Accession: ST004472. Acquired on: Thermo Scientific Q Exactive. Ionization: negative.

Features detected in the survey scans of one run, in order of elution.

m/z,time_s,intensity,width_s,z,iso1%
258.073,814,1.9e5,8,-,-
314.097,814,1.7e5,7,-,-
260.058,814,1.7e5,6,-,-
261.073,814,1.3e5,7,-,-
286.050,814,1.3e5,9,-,-
296.942,814,1.3e5,9,-,-
249.055,816,5.7e5,13,1,10
74.045,816,3.3e5,12,-,-
125.035,816,3.0e5,13,-,-
438.082,816,2.6e5,10,-,-
229.012,816,1.5e5,6,-,-
107.025,816,1.4e5,11,-,-
459.086,816,1.4e5,6,-,-
109.040,816,1.3e5,12,-,-
84.045,816,1.2e5,13,-,-
270.073,816,1.1e5,6,-,-
205.071,816,1.1e5,11,-,-
236.988,817,6.7e5,9,-,-
808.117,817,4.0e5,8,1,41
262.093,817,3.7e5,9,-,-
635.142,817,3.5e5,8,-,-
279.034,817,3.2e5,11,-,-
245.046,817,3.1e5,8,-,-
337.058,817,3.0e5,6,-,-
611.144,817,2.1e5,9,-,-
131.046,817,1.8e5,18,-,-
235.991,817,1.6e5,10,-,-
475.111,817,1.4e5,8,-,-
383.114,817,1.3e5,16,-,-
275.022,819,8.8e5,8,-,-
305.899,819,6.1e5,9,-,-
394.135,819,4.5e5,8,-,-
382.100,819,3.1e5,8,-,-
199.055,819,1.8e5,11,-,-
280.013,819,1.7e5,8,-,-
315.080,819,1.7e5,9,-,-
595.203,819,1.7e5,6,-,-
160.007,819,1.7e5,9,-,-
920.241,819,1.5e5,6,-,-
115.043,819,1.5e5,12,-,-
